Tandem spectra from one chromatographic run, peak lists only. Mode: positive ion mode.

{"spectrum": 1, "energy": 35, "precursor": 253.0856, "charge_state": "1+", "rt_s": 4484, "peakList": [[128.927,83],[150.973,999],[152.068,72],[179.221,42],[193.127,44],[197.135,55],[225.066,134],[235.221,95],[238.059,169]]}

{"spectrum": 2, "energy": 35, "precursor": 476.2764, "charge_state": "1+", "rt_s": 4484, "peakList": [[261.250,45],[335.326,759],[336.378,454],[415.194,111],[416.286,68],[458.248,999],[459.251,676]]}

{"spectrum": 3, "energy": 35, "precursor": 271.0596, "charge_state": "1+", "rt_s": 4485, "peakList": [[119.081,160],[128.055,133],[143.062,89],[144.166,141],[145.107,71],[153.030,908],[154.007,111],[158.826,60],[170.925,55],[185.044,64],[197.198,50],[202.981,202],[209.171,48],[211.014,93],[215.167,50],[225.114,243],[229.120,322],[230.093,106],[243.115,209],[252.023,56],[253.113,999],[254.158,55]]}

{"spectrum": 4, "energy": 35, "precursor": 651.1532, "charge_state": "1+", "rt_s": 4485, "peakList": [[271.103,999],[433.109,50],[519.247,637],[565.171,67]]}

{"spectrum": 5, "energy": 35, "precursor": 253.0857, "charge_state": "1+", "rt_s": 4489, "peakList": [[129.063,125],[150.969,999],[152.037,57],[197.073,78],[225.104,106],[235.159,126],[238.044,184]]}

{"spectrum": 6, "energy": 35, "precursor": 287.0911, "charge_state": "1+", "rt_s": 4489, "peakList": [[202.991,999]]}

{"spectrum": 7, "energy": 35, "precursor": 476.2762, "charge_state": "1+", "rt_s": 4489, "peakList": [[261.231,47],[335.294,772],[415.239,96],[458.256,999],[459.261,628]]}

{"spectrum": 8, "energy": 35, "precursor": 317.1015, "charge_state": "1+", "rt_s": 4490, "peakList": [[231.064,87],[232.285,146],[233.012,999]]}

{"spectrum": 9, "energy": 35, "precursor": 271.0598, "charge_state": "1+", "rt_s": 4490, "peakList": [[119.040,80],[120.956,84],[128.996,86],[143.973,71],[145.079,144],[146.043,46],[152.926,999],[153.983,78],[157.046,71],[162.979,52],[187.030,40],[192.935,41],[197.072,63],[203.159,217],[213.222,49],[215.085,157],[225.099,146],[226.111,57],[228.818,294],[230.066,90],[243.215,273]]}

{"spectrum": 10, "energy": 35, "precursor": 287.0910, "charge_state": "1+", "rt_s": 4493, "peakList": [[203.008,999]]}

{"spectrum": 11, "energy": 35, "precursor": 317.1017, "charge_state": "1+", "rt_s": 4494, "peakList": [[231.066,91],[232.956,999]]}

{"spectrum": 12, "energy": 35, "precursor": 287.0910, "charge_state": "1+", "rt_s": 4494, "peakList": [[203.021,999],[203.987,359]]}

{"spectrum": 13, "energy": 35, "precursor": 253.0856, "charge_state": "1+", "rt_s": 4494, "peakList": [[129.016,104],[150.976,999],[196.951,40],[217.122,43],[225.127,81],[235.150,64],[238.017,177],[239.233,61]]}

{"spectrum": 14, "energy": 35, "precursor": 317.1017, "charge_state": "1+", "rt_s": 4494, "peakList": [[231.072,98],[232.213,174],[233.053,999],[234.065,496]]}

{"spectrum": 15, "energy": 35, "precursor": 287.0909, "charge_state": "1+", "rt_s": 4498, "peakList": [[202.990,999]]}

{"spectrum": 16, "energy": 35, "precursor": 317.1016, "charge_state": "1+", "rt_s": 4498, "peakList": [[231.061,91],[232.106,82],[233.019,999]]}

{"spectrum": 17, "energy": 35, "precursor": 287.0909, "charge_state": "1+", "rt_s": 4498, "peakList": [[202.991,999],[204.029,203]]}

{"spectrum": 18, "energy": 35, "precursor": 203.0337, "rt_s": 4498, "peakList": [[131.021,207],[147.082,507],[158.961,999],[175.037,338]]}

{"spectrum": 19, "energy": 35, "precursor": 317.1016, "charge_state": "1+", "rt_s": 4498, "peakList": [[231.028,90],[232.114,181],[233.057,999],[234.047,959]]}

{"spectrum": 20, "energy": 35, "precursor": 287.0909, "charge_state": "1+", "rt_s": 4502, "peakList": [[203.009,999],[204.009,465]]}

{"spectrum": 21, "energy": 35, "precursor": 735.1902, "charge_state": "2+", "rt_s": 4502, "peakList": [[592.134,999],[592.803,247],[717.469,52]]}

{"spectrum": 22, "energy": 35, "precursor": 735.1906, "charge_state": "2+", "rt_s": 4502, "peakList": [[271.212,205],[305.573,224],[333.334,373],[425.432,436],[443.455,371],[448.228,278],[453.475,241],[458.948,194],[523.416,610],[551.525,313],[571.744,222],[592.190,999],[600.537,231],[615.502,231],[623.686,413],[679.494,265],[690.122,196],[698.167,252],[703.542,213],[716.683,414],[717.417,580],[915.993,312]]}

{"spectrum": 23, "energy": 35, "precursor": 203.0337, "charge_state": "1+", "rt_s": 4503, "peakList": [[131.025,190],[147.000,430],[158.944,999],[175.014,303]]}

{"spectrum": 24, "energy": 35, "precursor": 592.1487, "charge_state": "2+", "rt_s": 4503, "peakList": [[449.154,999],[449.757,256],[458.151,263],[459.314,77],[469.378,69]]}

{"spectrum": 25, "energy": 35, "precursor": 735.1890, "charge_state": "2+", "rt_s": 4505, "peakList": [[289.131,327],[413.138,245],[425.254,562],[453.334,550],[455.476,315],[464.844,257],[507.472,470],[523.409,993],[551.531,318],[553.443,291],[571.255,500],[572.517,479],[590.709,437],[592.042,311],[600.154,264],[617.176,373],[677.413,247],[678.463,252],[689.382,293],[691.169,320],[716.305,471],[717.545,999]]}

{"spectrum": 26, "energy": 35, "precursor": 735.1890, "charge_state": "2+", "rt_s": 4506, "peakList": [[592.325,999]]}

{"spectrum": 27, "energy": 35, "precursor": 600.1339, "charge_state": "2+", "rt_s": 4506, "peakList": [[456.545,227],[457.251,999]]}

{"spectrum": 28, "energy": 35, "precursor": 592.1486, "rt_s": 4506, "peakList": [[449.293,999],[457.809,117],[458.473,76],[459.118,59],[469.326,41]]}

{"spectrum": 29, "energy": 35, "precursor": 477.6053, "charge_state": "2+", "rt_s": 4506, "peakList": [[241.266,104],[275.010,80],[283.129,74],[287.164,216],[310.818,96],[325.207,93],[333.326,138],[334.204,434],[335.208,618],[336.267,357],[352.582,94],[383.399,68],[426.319,108],[433.216,100],[455.419,140],[456.817,999],[459.306,770],[460.360,99],[463.155,95],[465.412,138],[468.172,92],[669.052,93]]}

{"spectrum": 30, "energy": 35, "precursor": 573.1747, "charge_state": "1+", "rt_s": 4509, "peakList": [[202.951,288],[287.107,999],[371.124,90],[489.179,81],[555.204,110]]}

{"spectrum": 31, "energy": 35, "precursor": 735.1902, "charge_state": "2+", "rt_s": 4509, "peakList": [[408.321,98],[417.706,66],[425.252,101],[453.386,397],[459.564,178],[469.410,192],[491.982,69],[523.504,234],[526.920,90],[534.635,213],[551.265,325],[560.657,86],[563.111,159],[592.191,999],[642.667,90],[651.414,125],[691.356,163],[716.460,283],[717.620,547],[728.673,77],[797.957,65],[1087.959,149]]}

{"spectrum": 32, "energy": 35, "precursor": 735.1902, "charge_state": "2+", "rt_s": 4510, "peakList": [[592.377,999]]}

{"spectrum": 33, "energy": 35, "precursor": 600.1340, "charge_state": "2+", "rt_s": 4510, "peakList": [[457.070,999]]}

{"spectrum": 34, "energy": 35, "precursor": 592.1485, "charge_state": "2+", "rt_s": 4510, "peakList": [[449.296,999],[458.045,180],[458.986,80],[459.867,41],[469.532,54]]}

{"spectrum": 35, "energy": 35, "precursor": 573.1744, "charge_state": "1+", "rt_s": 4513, "peakList": [[203.032,218],[287.119,999],[371.246,86],[489.175,79],[555.246,108]]}

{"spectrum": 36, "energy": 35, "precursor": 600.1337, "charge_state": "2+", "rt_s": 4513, "peakList": [[457.089,999],[457.740,40]]}

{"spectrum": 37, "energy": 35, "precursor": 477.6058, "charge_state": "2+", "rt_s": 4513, "peakList": [[275.122,90],[286.157,131],[287.223,262],[325.615,87],[326.285,141],[331.660,157],[333.106,103],[334.200,999],[335.159,717],[358.333,104],[383.457,141],[389.538,62],[396.285,69],[419.866,70],[426.289,184],[433.988,131],[457.168,932],[459.212,362],[460.335,174],[462.465,70],[668.997,198],[670.141,144]]}

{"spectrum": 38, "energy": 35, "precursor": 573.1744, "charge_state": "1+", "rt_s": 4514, "peakList": [[203.050,272],[269.065,52],[287.079,999],[288.104,188],[371.185,112],[489.135,58],[555.251,48]]}

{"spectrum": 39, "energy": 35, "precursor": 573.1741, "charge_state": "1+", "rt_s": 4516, "peakList": [[203.003,243],[287.103,999],[371.243,80],[489.148,77],[555.191,128]]}

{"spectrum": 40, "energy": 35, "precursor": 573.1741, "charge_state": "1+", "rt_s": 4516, "peakList": [[203.042,278],[269.112,42],[287.120,999],[288.111,179],[371.144,122],[489.158,63],[555.213,53]]}

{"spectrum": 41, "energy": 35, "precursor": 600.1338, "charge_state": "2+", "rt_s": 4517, "peakList": [[457.272,999]]}

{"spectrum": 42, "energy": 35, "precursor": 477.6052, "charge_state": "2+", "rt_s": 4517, "peakList": [[275.114,99],[283.379,46],[286.016,155],[287.272,167],[291.690,59],[307.060,47],[334.115,641],[335.136,675],[336.344,63],[383.189,134],[385.785,86],[401.155,125],[426.337,254],[433.181,62],[435.077,51],[454.375,70],[457.172,999],[459.196,503],[460.392,132],[572.420,64],[649.462,51],[669.082,304]]}

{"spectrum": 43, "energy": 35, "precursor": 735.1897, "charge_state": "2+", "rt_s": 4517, "peakList": [[592.517,999]]}

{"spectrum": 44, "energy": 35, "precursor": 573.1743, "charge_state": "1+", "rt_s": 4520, "peakList": [[203.005,270],[287.095,999],[288.137,174],[371.139,108],[489.128,61],[555.232,41]]}

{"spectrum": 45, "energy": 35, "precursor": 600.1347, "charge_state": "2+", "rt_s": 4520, "peakList": [[457.262,999]]}

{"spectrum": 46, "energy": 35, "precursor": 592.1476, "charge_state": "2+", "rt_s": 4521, "peakList": [[449.352,999],[458.311,253],[459.762,67],[469.374,46]]}

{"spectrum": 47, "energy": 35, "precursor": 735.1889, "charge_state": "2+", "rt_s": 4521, "peakList": [[592.505,999]]}

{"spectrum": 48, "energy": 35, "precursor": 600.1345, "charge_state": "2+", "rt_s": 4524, "peakList": [[457.286,999]]}

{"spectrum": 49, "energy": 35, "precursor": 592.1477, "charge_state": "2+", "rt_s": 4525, "peakList": [[449.247,999],[449.872,331],[457.884,161],[458.826,127],[459.759,56],[469.472,68]]}

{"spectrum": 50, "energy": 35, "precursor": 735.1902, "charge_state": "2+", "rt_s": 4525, "peakList": [[592.478,999]]}

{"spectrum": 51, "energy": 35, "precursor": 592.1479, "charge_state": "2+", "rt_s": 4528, "peakList": [[449.351,999],[450.310,42],[457.659,88],[458.528,159],[459.560,48],[469.530,53]]}

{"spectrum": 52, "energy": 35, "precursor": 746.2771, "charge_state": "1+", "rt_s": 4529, "peakList": [[458.688,557],[460.315,462],[478.277,335],[495.393,314],[514.225,386],[566.333,664],[569.617,503],[573.598,537],[592.768,629],[602.909,999],[612.391,353],[629.335,431],[646.282,925],[683.534,483],[690.910,712],[700.336,405],[701.746,623],[709.625,512],[717.995,649],[727.555,656],[728.307,843],[729.664,362]]}

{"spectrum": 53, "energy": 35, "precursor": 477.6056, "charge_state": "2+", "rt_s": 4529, "peakList": [[335.297,40],[457.187,999]]}

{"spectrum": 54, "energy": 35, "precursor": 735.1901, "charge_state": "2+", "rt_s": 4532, "peakList": [[379.226,160],[413.308,99],[425.342,403],[431.415,112],[441.153,182],[506.783,157],[507.486,101],[523.364,403],[534.493,101],[541.330,273],[551.204,272],[571.072,110],[592.008,381],[623.513,102],[645.603,91],[648.042,119],[650.490,93],[682.668,184],[691.602,194],[707.411,108],[716.625,999],[717.478,314]]}

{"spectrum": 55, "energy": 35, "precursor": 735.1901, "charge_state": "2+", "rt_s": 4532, "peakList": [[592.257,999],[717.401,56]]}

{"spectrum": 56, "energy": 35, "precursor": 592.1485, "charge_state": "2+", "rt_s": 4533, "peakList": [[449.323,999],[457.672,91],[458.661,185]]}

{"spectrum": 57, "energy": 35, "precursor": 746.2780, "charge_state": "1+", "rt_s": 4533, "peakList": [[390.477,155],[409.457,162],[423.047,162],[424.402,209],[474.493,178],[519.021,309],[523.014,165],[550.534,159],[557.362,140],[573.594,618],[582.396,427],[584.544,245],[602.508,390],[645.667,164],[682.315,167],[686.414,162],[702.622,178],[715.766,426],[727.339,896],[728.363,999],[729.341,780],[731.672,135]]}

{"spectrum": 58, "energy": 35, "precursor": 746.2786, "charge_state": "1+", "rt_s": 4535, "peakList": [[269.315,249],[328.239,136],[407.258,147],[447.490,133],[460.426,154],[464.226,171],[520.277,174],[533.378,280],[557.044,143],[573.393,188],[576.308,127],[598.708,146],[602.714,679],[607.387,132],[617.569,173],[634.880,126],[648.234,174],[665.612,129],[700.137,663],[710.447,157],[727.831,999],[728.736,193]]}

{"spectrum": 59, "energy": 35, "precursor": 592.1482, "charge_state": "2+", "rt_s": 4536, "peakList": [[449.313,999],[457.683,67],[458.661,193],[469.380,46]]}

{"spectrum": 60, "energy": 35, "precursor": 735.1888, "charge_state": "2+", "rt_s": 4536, "peakList": [[333.224,190],[397.353,172],[425.188,323],[442.450,145],[443.426,261],[453.579,254],[469.436,132],[523.273,127],[533.477,135],[534.536,178],[540.915,359],[563.443,145],[592.115,999],[600.593,460],[607.769,268],[622.448,136],[644.105,239],[688.631,153],[703.571,134],[716.406,658],[717.421,154],[718.998,142]]}

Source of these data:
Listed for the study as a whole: Petroselinum crispum, blank sample
Acquired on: LTQ-FT (Thermo Fisher Scientific)
Run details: tissue: shoot; organism: Petroselinum crispum; treatment: cultivation shelf grown, 34S labeled
Data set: LC-MS analysis of parsley
Accession: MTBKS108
